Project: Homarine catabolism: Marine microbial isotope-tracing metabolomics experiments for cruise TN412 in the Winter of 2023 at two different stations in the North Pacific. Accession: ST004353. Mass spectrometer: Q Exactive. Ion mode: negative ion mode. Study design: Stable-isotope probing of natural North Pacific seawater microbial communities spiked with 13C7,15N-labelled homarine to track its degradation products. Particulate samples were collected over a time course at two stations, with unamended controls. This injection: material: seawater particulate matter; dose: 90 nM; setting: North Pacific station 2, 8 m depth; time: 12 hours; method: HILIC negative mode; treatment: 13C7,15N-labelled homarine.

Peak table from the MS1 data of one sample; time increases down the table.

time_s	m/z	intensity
268	177.078	2.3e5
268	65.997	2.3e5
268	90.009	2.2e5
268	146.071	2.0e5
268	162.067	2.0e5
268	108.019	1.9e5
268	108.056	1.9e5
268	175.062	1.9e5
268	172.062	1.8e5
268	134.071	1.6e5
268	149.046	1.6e5
268	121.040	1.6e5
268	173.083	1.6e5
268	189.078	1.6e5
268	93.008	1.5e5
268	198.078	1.5e5
268	119.060	1.4e5
268	184.062	1.2e5
268	165.077	1.1e5
268	146.035	1.1e5
268	200.094	1.1e5
268	174.078	1.1e5
268	84.044	1.0e5
268	125.035	9.8e4
268	135.030	7.2e4
268	187.073	7.1e4
268	154.086	6.7e4
268	228.089	6.4e4
268	137.046	6.0e4
268	142.040	5.9e4
268	169.051	5.6e4
268	230.105	5.5e4
268	146.046	5.4e4
268	212.236	5.1e4
268	131.043	5.0e4
268	243.100	4.3e4
268	192.052	4.2e4
269	61.115	1.7e5
269	377.983	5.1e4
269	123.019	4.6e4
270	61.001	3.8e5
270	367.882	5.9e4
270	114.935	5.1e4
270	184.007	4.4e4
271	82.953	2.8e5
271	61.036	7.6e4
271	211.912	5.2e4
271	84.950	1.1e5
272	97.040	1.5e5
272	104.024	1.1e5
272	114.019	9.7e4
272	123.067	8.7e4
272	201.078	8.5e4
273	110.035	3.6e5
273	66.008	3.1e5
273	111.055	3.1e5
273	138.066	2.8e5
273	116.024	1.9e5
273	108.056	1.7e5
273	69.008	1.4e5
273	133.040	1.2e5
273	84.019	9.8e4
273	160.062	9.5e4
273	188.094	8.5e4
273	98.035	8.5e4
273	148.062	8.2e4
273	176.082	6.4e4
273	119.035	6.0e4
273	229.084	5.9e4
273	169.051	5.9e4
273	179.057	5.6e4
273	146.054	5.6e4
273	199.073	5.3e4
273	176.057	5.2e4
273	150.030	5.2e4
273	140.046	5.1e4
273	201.089	5.0e4
273	125.071	4.9e4
273	138.030	4.8e4
273	200.057	4.6e4
273	115.050	4.5e4
273	110.024	4.5e4
273	96.044	4.3e4
274	148.112	4.9e4
275	61.017	2.9e5
275	173.046	9.7e4
275	237.089	4.9e4
275	158.035	4.4e4
275	152.082	4.3e4
276	225.089	8.4e4
277	149.082	5.8e4
278	144.056	1.9e5
278	119.024	1.2e5
278	204.089	9.8e4
278	164.046	6.6e4
278	114.935	5.3e4
278	61.004	5.3e4
280	61.027	5.9e4
281	116.927	3.5e5
282	122.024	9.2e4
282	311.169	4.7e4
282	134.046	1.2e5
283	155.001	8.4e4
283	115.029	6.6e4
284	160.051	1.0e5
284	147.030	5.7e4
284	155.035	4.7e4
284	187.073	4.3e4
284	243.100	4.3e4
284	71.013	4.1e4
285	337.906	5.7e4
286	201.089	5.5e4
286	114.935	5.1e4
286	283.630	4.4e4
287	61.027	6.2e4
287	117.091	5.3e4
288	214.080	1.3e5
288	68.024	4.5e4
289	80.964	4.1e5
290	87.008	9.5e4
290	311.169	4.8e4
291	61.002	1.1e5
292	93.045	5.0e4
292	347.886	4.5e4
293	120.019	6.1e4
293	151.062	5.6e4
293	117.020	4.9e4
293	123.019	4.8e4
294	95.979	1.5e5
294	72.008	5.0e4
295	76.987	1.5e5
296	103.039	1.5e5
296	114.935	5.7e4
297	214.080	1.6e5
300	137.046	5.0e4
301	115.039	9.7e4
302	116.927	3.4e5
302	61.001	2.7e5
302	212.017	4.9e4
304	235.121	9.7e4
304	61.027	7.6e4
305	105.045	4.3e5
306	266.089	5.2e4
306	201.089	4.5e4
306	218.105	4.5e4
306	179.057	4.3e4
308	135.043	6.6e4
313	114.935	4.7e4
313	119.035	4.5e4
314	61.017	4.1e5
314	211.912	5.8e4
314	138.030	5.3e4
314	212.235	5.0e4
314	110.024	4.4e4
315	122.035	3.9e5
315	108.019	1.9e5
315	97.040	1.8e5
315	108.039	1.1e5
315	160.062	1.1e5
315	140.046	8.6e4
315	94.040	7.6e4
315	191.057	7.0e4
315	137.071	6.6e4
315	230.105	6.4e4
315	143.035	6.3e4
315	187.073	6.3e4
315	193.073	6.0e4
315	123.019	5.5e4
315	137.046	5.4e4
315	201.089	5.1e4
315	112.051	5.1e4
315	115.050	4.9e4
315	85.040	4.8e4
315	72.008	4.7e4
315	170.047	4.7e4
315	121.059	4.7e4
315	99.055	4.2e4
316	311.169	5.0e4
317	176.082	6.0e4
317	228.089	5.8e4
317	155.035	5.0e4
317	241.084	4.5e4
318	213.089	8.9e4
318	176.093	4.3e4
319	141.001	9.7e4
319	61.004	5.3e4
320	93.000	2.8e5
320	61.017	2.4e5
320	135.970	7.8e4
320	147.030	4.8e4
320	212.240	4.6e4
322	283.264	4.1e5
322	72.992	5.9e4
322	194.905	5.2e4
323	214.080	1.6e5
323	61.027	6.9e4
323	212.876	4.3e4
324	283.630	4.1e4
325	506.833	5.0e4
325	176.093	4.4e4
326	74.990	6.8e4
328	114.935	4.6e4
329	93.045	6.2e4
329	143.035	5.3e4
329	109.051	4.8e4
329	199.073	4.6e4
330	367.882	4.8e4
330	473.283	4.3e4
330	146.024	4.1e4
332	61.002	2.4e5
334	135.944	1.6e5
335	151.039	4.6e4
336	61.998	1.1e5
336	207.066	5.5e4
336	273.917	5.3e4
336	238.128	4.3e4
338	313.910	4.7e4
339	337.907	8.3e4
340	212.133	5.4e4
340	93.033	4.2e5
340	62.012	9.2e4
340	117.020	7.5e4
340	155.035	6.0e4
340	137.071	6.0e4
340	201.089	4.9e4
340	131.043	4.4e4
341	213.074	1.8e5
341	61.961	1.4e5
341	203.093	7.7e4
341	199.170	6.0e4
341	207.945	5.3e4
341	101.980	4.5e4
341	292.923	4.4e4
342	174.078	1.4e5
342	115.029	9.5e4
342	228.089	4.9e4
342	226.939	4.8e4
342	108.044	4.5e4
343	169.051	5.3e4
343	146.054	4.8e4
344	161.913	1.3e5
344	249.893	7.6e4
344	248.894	6.5e4
345	115.920	6.4e4
345	114.935	6.4e4
346	486.877	1.1e5
346	316.921	8.4e4
346	61.027	7.0e4
346	96.008	6.9e4
347	401.899	1.3e5
348	62.984	3.5e5
348	61.861	6.6e4
349	61.978	1.7e5
349	125.035	1.5e5
349	98.024	1.4e5
349	160.062	1.3e5
349	62.991	1.1e5
349	61.998	9.7e4
349	231.943	7.9e4
350	96.056	2.7e5
350	61.001	2.6e5
350	95.979	1.7e5
350	226.936	5.7e4
350	123.997	4.4e4
350	62.114	5.2e4
352	94.004	1.5e5
352	140.046	1.4e5
352	113.035	1.3e5
352	164.046	1.2e5
352	108.039	1.1e5
352	148.062	1.1e5
352	152.046	9.8e4
352	126.030	9.2e4
352	61.978	8.5e4
352	85.040	8.0e4
352	201.089	7.7e4
352	93.018	7.3e4
352	137.071	7.3e4
352	159.030	4.2e4
353	61.036	8.3e4
354	61.017	4.5e5
354	473.283	5.3e4
354	72.992	4.6e4
354	212.236	4.4e4
355	61.017	3.7e5
355	72.016	5.5e4
356	211.912	5.2e4
357	176.082	7.6e4
357	131.043	5.2e4
357	124.059	4.5e4
357	273.917	4.4e4
358	89.013	2.1e5
358	119.024	1.2e5
358	200.094	1.2e5
358	156.056	1.1e5
358	171.138	6.0e4
358	313.910	4.7e4
358	158.035	4.4e4
358	152.082	4.2e4
359	121.040	1.7e5
359	107.037	1.1e5
359	151.062	1.1e5
359	92.032	1.1e5
359	179.057	6.8e4
359	147.056	6.4e4
359	400.868	6.1e4
359	147.030	6.1e4
359	114.935	5.7e4
359	200.057	5.6e4
359	96.044	5.2e4
359	146.046	5.1e4
359	199.062	4.5e4
359	255.100	4.4e4
360	294.904	1.4e5
360	61.998	9.7e4
360	205.073	5.8e4
360	229.084	5.0e4
360	187.098	4.9e4
360	212.017	4.3e4
361	84.027	8.8e4
361	193.073	5.5e4
362	334.896	1.0e5
362	134.059	8.7e4
362	166.062	6.3e4
363	76.987	2.6e5
363	99.019	2.0e5
363	94.040	9.0e4
363	76.003	8.3e4
363	151.039	5.2e4
364	214.081	1.5e5
364	238.128	4.5e4
367	61.001	1.8e5
369	61.001	3.8e5
369	61.027	8.8e4
369	137.940	8.4e4
369	330.010	5.3e4
369	178.073	4.8e4
369	82.048	4.5e4
370	79.029	1.1e5
370	164.082	1.0e5
370	174.067	8.5e4
370	72.008	5.8e4
370	212.876	4.4e4
371	115.039	5.6e4
372	72.992	4.8e4
373	91.039	9.4e4
374	293.176	6.7e4
374	61.017	2.2e5
374	116.034	5.2e4
374	93.028	4.5e4
374	241.085	4.3e4
375	150.066	4.5e5
375	149.046	2.2e5
375	121.040	2.2e5
375	161.082	1.9e5
375	135.055	1.5e5
375	123.067	1.3e5
375	165.077	1.3e5
375	158.046	1.3e5
375	183.067	1.2e5
375	201.078	1.2e5
375	203.093	9.0e4
375	188.057	8.9e4
375	201.089	7.6e4
375	155.035	7.1e4
375	119.035	6.6e4
375	139.062	5.9e4
375	199.062	5.5e4
375	154.061	5.1e4
375	158.054	5.0e4
375	257.115	5.0e4
375	132.039	4.7e4
375	176.093	4.6e4
375	68.024	4.4e4
375	211.912	4.3e4
376	161.046	1.7e5
376	93.045	7.6e4
376	143.035	7.2e4
376	124.059	5.8e4
376	252.101	4.4e4
377	104.024	1.3e5
378	84.044	1.4e5
378	164.057	4.4e4
379	199.170	5.2e4
381	330.010	5.1e4
382	144.060	2.9e5
382	162.078	1.6e5
382	133.040	1.6e5
382	190.073	1.5e5
382	184.062	1.2e5
382	158.072	9.7e4
382	138.030	9.1e4
382	139.050	7.8e4
382	61.005	7.4e4
382	149.082	6.5e4
382	94.004	6.2e4
382	76.003	6.2e4
382	189.089	5.0e4
383	147.067	4.4e5
383	157.051	4.2e5
